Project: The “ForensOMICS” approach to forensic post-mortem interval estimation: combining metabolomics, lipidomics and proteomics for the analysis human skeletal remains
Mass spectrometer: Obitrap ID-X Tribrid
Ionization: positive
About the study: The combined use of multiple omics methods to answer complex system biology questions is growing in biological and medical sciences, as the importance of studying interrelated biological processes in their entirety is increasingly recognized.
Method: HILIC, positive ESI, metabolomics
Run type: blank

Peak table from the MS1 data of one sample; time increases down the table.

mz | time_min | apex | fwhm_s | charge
688.422 | 1.73 | 1.1e5 | 3 | -
858.602 | 1.73 | 1.1e5 | 6 | -
212.201 | 1.73 | 9.8e4 | 2 | -
399.395 | 1.73 | 9.2e4 | 2 | -
355.283 | 1.73 | 9.1e4 | 4 | -
252.997 | 1.73 | 9.1e4 | 4 | -
478.410 | 1.73 | 8.5e4 | 5 | -
540.332 | 1.74 | 2.1e5 | 3 | -
632.153 | 1.74 | 2.0e5 | 3 | 1
573.433 | 1.74 | 1.8e5 | 3 | -
408.332 | 1.74 | 1.5e5 | 9 | -
321.242 | 1.74 | 1.5e5 | 5 | -
227.128 | 1.74 | 1.3e5 | 3 | -
251.000 | 1.74 | 1.3e5 | 3 | -
133.086 | 1.74 | 1.2e5 | 3 | -
275.258 | 1.74 | 1.2e5 | 3 | -
822.070 | 1.74 | 1.2e5 | 6 | -
450.379 | 1.74 | 1.1e5 | 6 | -
749.037 | 1.74 | 9.8e4 | 3 | -
790.551 | 1.75 | 2.2e5 | 3 | -
799.556 | 1.75 | 1.7e5 | 8 | 2
431.068 | 1.75 | 1.2e5 | 3 | -
812.566 | 1.75 | 1.2e5 | 3 | 2
400.306 | 1.76 | 2.1e5 | 2 | -
776.535 | 1.76 | 1.9e5 | 2 | -
534.052 | 1.76 | 1.9e5 | 6 | -
553.724 | 1.76 | 1.8e5 | 3 | -
356.280 | 1.76 | 1.8e5 | 2 | -
538.011 | 1.76 | 1.7e5 | 9 | -
322.186 | 1.76 | 1.7e5 | 2 | -
407.337 | 1.76 | 1.7e5 | 2 | -
754.523 | 1.76 | 1.5e5 | 2 | 2
366.286 | 1.76 | 1.3e5 | 3 | -
607.764 | 1.76 | 1.2e5 | 6 | -
558.134 | 1.76 | 1.1e5 | 2 | -
563.737 | 1.76 | 6.6e4 | 5 | -
546.400 | 1.77 | 1.7e5 | 3 | -
425.311 | 1.77 | 7.6e4 | 3 | -
114.066 | 1.78 | 1.3e5 | 71 | -
346.277 | 1.78 | 7.5e4 | 3 | -
158.154 | 1.79 | 7.8e4 | 2 | -
673.413 | 1.80 | 2.2e5 | 4 | -
628.463 | 1.80 | 2.1e5 | 3 | -
100.523 | 1.80 | 1.6e5 | 3 | -
100.521 | 1.80 | 1.5e5 | 4 | -
105.413 | 1.80 | 1.4e5 | 3 | -
105.415 | 1.80 | 1.4e5 | 4 | -
576.410 | 1.81 | 2.0e5 | 3 | -
722.506 | 1.81 | 1.8e5 | 4 | -
256.227 | 1.81 | 1.6e5 | 3 | -
121.966 | 1.82 | 1.1e5 | 3 | -
371.164 | 1.84 | 1.4e5 | 4 | -
103.955 | 1.84 | 1.4e5 | 2 | -
482.368 | 1.85 | 2.1e5 | 3 | -
153.863 | 1.85 | 1.8e5 | 3 | -
142.856 | 1.85 | 1.6e5 | 2 | -
607.095 | 1.85 | 1.5e5 | 4 | -
148.363 | 1.85 | 1.4e5 | 2 | -
153.866 | 1.85 | 1.4e5 | 2 | -
124.980 | 1.85 | 1.3e5 | 3 | -
137.356 | 1.85 | 1.3e5 | 3 | -
115.196 | 1.85 | 1.3e5 | 3 | -
101.060 | 1.85 | 1.2e5 | 3 | -
115.199 | 1.85 | 1.2e5 | 3 | -
124.983 | 1.85 | 1.1e5 | 3 | -
102.300 | 1.85 | 8.7e4 | 3 | -
102.298 | 1.85 | 8.6e4 | 3 | -
211.169 | 1.86 | 1.9e5 | 3 | -
164.873 | 1.87 | 2.0e5 | 3 | -
164.869 | 1.88 | 1.2e5 | 3 | -
170.372 | 1.88 | 1.1e5 | 3 | -
614.944 | 1.89 | 2.0e5 | 4 | -
175.876 | 1.89 | 1.9e5 | 2 | -
694.992 | 1.89 | 1.9e5 | 4 | -
170.376 | 1.89 | 1.3e5 | 2 | -
717.006 | 1.90 | 1.8e5 | 3 | -
423.359 | 1.90 | 1.8e5 | 3 | -
200.164 | 1.91 | 1.4e5 | 3 | -
784.063 | 1.92 | 2.1e5 | 3 | -
556.405 | 1.92 | 1.8e5 | 3 | -
622.947 | 1.93 | 1.7e5 | 3 | -
518.700 | 1.94 | 2.1e5 | 3 | -
455.384 | 1.94 | 1.5e5 | 5 | -
572.404 | 1.96 | 1.8e5 | 5 | -
785.541 | 1.96 | 1.8e5 | 5 | -
100.236 | 1.96 | 8.2e4 | 2 | -
732.511 | 1.97 | 2.1e5 | 3 | -
209.153 | 2.00 | 1.9e5 | 5 | -
208.169 | 2.00 | 1.2e5 | 3 | -
768.858 | 2.01 | 2.0e5 | 4 | -
744.839 | 2.01 | 2.0e5 | 4 | -
570.146 | 2.01 | 2.0e5 | 2 | -
711.159 | 2.01 | 1.8e5 | 2 | -
569.895 | 2.01 | 1.7e5 | 2 | -
711.440 | 2.01 | 1.7e5 | 3 | 2
754.851 | 2.01 | 1.4e5 | 3 | -
603.417 | 2.01 | 1.2e5 | 2 | -
117.091 | 2.02 | 1.1e5 | 7 | -
745.174 | 2.02 | 9.0e4 | 4 | -
149.023 | 2.02 | 7.3e4 | 49 | -
207.122 | 2.03 | 2.2e5 | 3 | -
904.546 | 2.03 | 2.0e5 | 3 | -
372.223 | 2.03 | 1.2e5 | 3 | -
384.223 | 2.03 | 1.1e5 | 4 | -
284.170 | 2.03 | 1.0e5 | 3 | -
614.483 | 2.04 | 1.0e5 | 6 | -
788.609 | 2.05 | 2.1e5 | 4 | -
284.331 | 2.05 | 2.0e5 | 3 | -
744.583 | 2.05 | 1.6e5 | 4 | -
437.236 | 2.05 | 1.5e5 | 2 | -
295.151 | 2.05 | 1.4e5 | 4 | -
700.557 | 2.05 | 1.3e5 | 4 | -
283.151 | 2.05 | 1.2e5 | 5 | -
298.186 | 2.05 | 1.0e5 | 4 | -
198.149 | 2.05 | 1.0e5 | 3 | -
175.096 | 2.05 | 9.7e4 | 4 | -
320.294 | 2.07 | 1.9e5 | 3 | -
303.177 | 2.07 | 1.7e5 | 3 | -
253.164 | 2.08 | 1.6e5 | 7 | -
229.191 | 2.08 | 7.9e4 | 2 | -
245.136 | 2.09 | 2.1e5 | 3 | -
340.196 | 2.09 | 1.1e5 | 2 | -
103.075 | 2.09 | 8.9e4 | 2 | -
289.162 | 2.09 | 7.7e4 | 3 | -
358.243 | 2.09 | 5.9e4 | 3 | -
201.109 | 2.10 | 1.9e5 | 3 | -
229.154 | 2.10 | 1.1e5 | 3 | -
300.289 | 2.10 | 1.1e5 | 2 | -
186.112 | 2.10 | 1.1e5 | 3 | -
170.117 | 2.10 | 7.3e4 | 3 | -
228.232 | 2.10 | 6.9e4 | 4 | -
430.265 | 2.10 | 6.5e4 | 4 | -
414.321 | 2.10 | 4.0e4 | 3 | -
600.883 | 2.11 | 2.1e5 | 2 | -
186.221 | 2.11 | 2.0e5 | 3 | -
754.975 | 2.11 | 1.8e5 | 5 | -
684.429 | 2.11 | 1.8e5 | 5 | 3
449.958 | 2.11 | 1.7e5 | 7 | -
951.589 | 2.11 | 1.6e5 | 5 | 2
123.964 | 2.11 | 1.6e5 | 3 | -
699.439 | 2.11 | 1.6e5 | 5 | 3
502.649 | 2.11 | 1.4e5 | 4 | 3
473.634 | 2.11 | 1.4e5 | 4 | -
105.953 | 2.11 | 1.3e5 | 3 | -
517.326 | 2.11 | 1.1e5 | 3 | -
540.095 | 2.11 | 9.2e4 | 5 | -
539.843 | 2.11 | 8.5e4 | 5 | -
714.115 | 2.11 | 8.2e4 | 5 | -
566.363 | 2.11 | 7.9e4 | 11 | -
474.291 | 2.11 | 7.9e4 | 7 | -
402.233 | 2.11 | 6.0e4 | 3 | -
410.788 | 2.12 | 2.2e5 | 5 | -
139.988 | 2.12 | 1.9e5 | 2 | -
930.077 | 2.12 | 1.8e5 | 6 | 2
114.091 | 2.12 | 1.5e5 | 5 | -
402.358 | 2.12 | 7.5e4 | 3 | -
996.115 | 2.12 | 6.1e4 | 5 | -
568.363 | 2.12 | 6.1e4 | 4 | -
280.096 | 2.12 | 4.7e4 | 3 | -
487.974 | 2.13 | 1.7e5 | 3 | 3
244.206 | 2.13 | 1.4e5 | 4 | -
458.624 | 2.13 | 1.1e5 | 5 | 3
356.352 | 2.13 | 1.1e5 | 3 | -
529.088 | 2.13 | 7.8e4 | 5 | -
551.102 | 2.13 | 7.7e4 | 5 | -
655.748 | 2.14 | 2.1e5 | 5 | 3
612.055 | 2.14 | 1.7e5 | 5 | -
622.896 | 2.14 | 1.5e5 | 4 | -
699.106 | 2.14 | 1.3e5 | 6 | -
713.780 | 2.14 | 1.1e5 | 4 | -
553.688 | 2.14 | 8.9e4 | 6 | -
465.302 | 2.14 | 7.5e4 | 4 | -
518.082 | 2.14 | 7.4e4 | 5 | -
532.334 | 2.14 | 7.0e4 | 5 | -
449.624 | 2.15 | 2.1e5 | 4 | -
392.749 | 2.15 | 2.0e5 | 6 | -
414.762 | 2.15 | 1.9e5 | 4 | -
464.968 | 2.15 | 1.8e5 | 5 | -
776.988 | 2.15 | 1.7e5 | 4 | -
872.541 | 2.15 | 1.7e5 | 3 | 1
641.406 | 2.15 | 1.6e5 | 4 | -
626.731 | 2.15 | 1.5e5 | 3 | -
952.590 | 2.15 | 1.3e5 | 5 | -
473.299 | 2.15 | 1.3e5 | 6 | -
330.336 | 2.15 | 1.1e5 | 2 | -
995.615 | 2.15 | 1.0e5 | 5 | -
436.774 | 2.15 | 9.8e4 | 6 | -
960.594 | 2.15 | 9.7e4 | 6 | -
973.601 | 2.15 | 8.5e4 | 6 | -
690.996 | 2.15 | 7.8e4 | 3 | -
833.638 | 2.15 | 7.4e4 | 5 | -
279.159 | 2.15 | 4.9e4 | 47 | -
828.515 | 2.16 | 1.9e5 | 5 | 1
916.567 | 2.16 | 1.2e5 | 5 | -
393.210 | 2.17 | 1.0e5 | 11 | -
231.120 | 2.17 | 9.7e4 | 3 | -
657.366 | 2.17 | 6.2e4 | 8 | -
370.736 | 2.17 | 2.0e5 | 5 | -
393.250 | 2.17 | 8.2e4 | 6 | -
602.944 | 2.18 | 7.1e4 | 9 | -
